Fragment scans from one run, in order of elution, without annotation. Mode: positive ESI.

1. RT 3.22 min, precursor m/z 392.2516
144.1059 32
209.0990 40
240.1299 35
251.1018 32
260.1572 41
272.1743 59
274.8917 32
285.6999 37
298.1924 100
298.6944 34
302.9261 40
305.7003 36
312.9149 51
318.1799 38
320.7208 36
320.9168 32
326.6961 63
326.8803 34
327.1998 39
327.6904 35
334.7057 42
341.2364 34
343.7218 34
344.2133 33
344.9337 33
349.7071 32
363.9088 35
383.2499 39

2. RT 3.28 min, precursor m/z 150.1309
89.9442 7
97.9949 6
101.9847 6
106.0624 9
108.0775 7
108.1260 3
120.0820 14
120.9909 5
121.0851 5
122.0936 8
124.0329 5
126.9669 8
134.0986 15
134.9415 4
135.1044 100
135.9723 5
136.0419 7
136.1045 17
138.9566 5
146.9653 7
150.1275 27

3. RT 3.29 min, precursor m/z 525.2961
104.1079 6
116.0685 6
131.0856 7
144.0653 7
153.0047 6
170.0880 6
171.1252 9
189.1082 5
227.1000 7
235.1233 5
238.2094 6
322.8664 6
345.0927 7
349.0041 7
369.1821 6
387.9687 5
391.1819 6
391.7055 6
398.7679 6
404.1670 6
419.2284 7
422.7564 6
448.3342 5
449.5360 7
476.8424 5
512.2245 5
522.6820 6
525.2885 100

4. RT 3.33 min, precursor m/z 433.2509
103.0539 13
120.0450 13
120.0798 23
130.0851 12
155.0772 13
169.1323 100
189.1248 20
197.1288 34
204.7734 12
210.0113 11
217.1347 22
224.0395 12
238.0837 13
245.1209 15
286.1779 18
287.1801 12
294.9176 14
300.8759 12
315.0050 11
317.2130 17
327.3593 12
327.8564 13
375.1410 13
388.8751 13
391.8359 13
393.8832 13
407.1656 15
413.8268 11

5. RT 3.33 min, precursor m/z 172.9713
90.9152 27
106.9634 29
108.9617 20
112.0811 30
114.9627 24
116.9323 49
117.9328 23
119.9273 24
124.9738 55
125.0725 26
127.9376 22
130.0987 25
133.9789 100
134.9417 66
135.0851 21
135.9457 22
138.9546 77
142.9856 30
143.9807 24
146.9679 29
152.9558 60
153.9664 25
154.9572 52
156.9633 98
163.9567 29
164.9802 21
170.9636 45
172.9709 32

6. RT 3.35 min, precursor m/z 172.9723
97.9594 28
97.9969 19
100.9943 24
106.9648 44
107.9626 25
113.9641 20
115.9693 41
116.9317 53
117.9305 21
120.9428 22
122.9515 23
124.9717 69
128.9412 26
129.0769 23
131.9278 21
132.9630 20
133.9792 76
134.9414 71
136.9511 23
138.9521 66
138.9871 18
142.9922 24
143.9913 24
152.9523 67
153.9688 20
156.9632 100
165.9811 31
170.9681 40

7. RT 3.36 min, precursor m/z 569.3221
107.9688 10
120.0842 19
126.0581 11
127.0342 13
135.0017 11
154.0873 10
166.0580 10
181.2201 10
218.1595 10
288.1204 11
290.9820 10
302.0782 9
311.1981 9
319.8839 10
389.1575 9
412.2855 9
414.2274 11
425.9296 10
429.8281 10
457.0911 10
460.8473 11
483.0336 9
484.9074 9
492.3994 9
502.2787 10
510.8249 10
540.1981 9
569.3195 100

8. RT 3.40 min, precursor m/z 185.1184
88.9541 14
97.9564 24
98.9546 17
101.9474 14
106.9647 16
111.0823 22
114.9689 14
115.0649 16
115.9664 35
120.9405 14
121.0674 14
124.9733 33
126.9717 13
128.9637 14
132.9605 14
133.9777 100
134.9414 14
140.9837 14
142.9859 23
143.9529 16
154.9479 13
154.9901 12
156.9661 15
161.9581 14
163.9648 28
164.9236 14
170.9697 23
173.0041 14

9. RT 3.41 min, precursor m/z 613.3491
104.0550 62
113.0712 84
120.0775 71
205.0892 73
235.1139 61
264.0911 87
277.1464 91
298.9143 66
306.1383 82
311.1801 65
332.1507 78
352.2532 81
365.3906 62
408.9981 83
410.3999 94
417.7663 61
419.1546 58
428.9986 100
445.8132 73
450.1011 96
456.7544 74
467.7507 81
499.3520 69
512.1294 60
536.5309 82
540.7941 77
546.8273 70
561.2927 60

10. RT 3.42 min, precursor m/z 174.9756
97.9573 13
97.9908 11
106.9649 13
115.9671 56
116.9320 11
118.9223 12
120.9533 31
121.0280 13
122.9501 72
124.9725 16
128.0612 22
128.9388 11
133.9776 39
134.0229 13
138.9306 13
138.9533 71
139.9506 23
140.9576 39
142.9828 29
143.9816 13
150.9561 11
156.9643 100
157.9591 30
158.9712 75
164.9799 16
168.9650 16
172.9732 13
174.9744 59

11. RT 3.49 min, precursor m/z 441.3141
104.1100 5
116.0710 33
117.0736 5
121.0808 6
152.0708 6
158.1705 5
185.1652 100
186.1682 11
199.1824 10
213.1604 66
214.1645 13
215.1613 8
227.1735 5
229.1559 8
230.1577 6
240.2288 5
318.8917 5
335.3726 5
344.1287 5
348.2797 6
373.9277 5
395.8366 5
396.0109 5
401.9897 5
404.8998 5
405.4887 5
423.1823 5
436.3596 5

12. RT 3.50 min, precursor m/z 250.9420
116.9278 18
130.9285 15
134.9641 18
140.9178 16
145.9996 24
153.9120 17
158.9240 18
168.9273 18
176.9377 18
176.9777 22
186.0420 22
192.9396 20
194.9160 22
195.0771 28
197.8891 17
202.0344 24
204.9331 18
209.9547 35
214.9206 17
216.9259 40
224.9608 18
228.9212 22
230.9284 16
232.9314 18
233.0316 16
234.9477 100
239.9512 18
249.0626 19

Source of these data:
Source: Acropora yongei
Instrument: maXis
Material: coral tissue extract
Method: C18 UPLC, positive ESI, maXis Q-TOF
Extract: 70% methanol
Title: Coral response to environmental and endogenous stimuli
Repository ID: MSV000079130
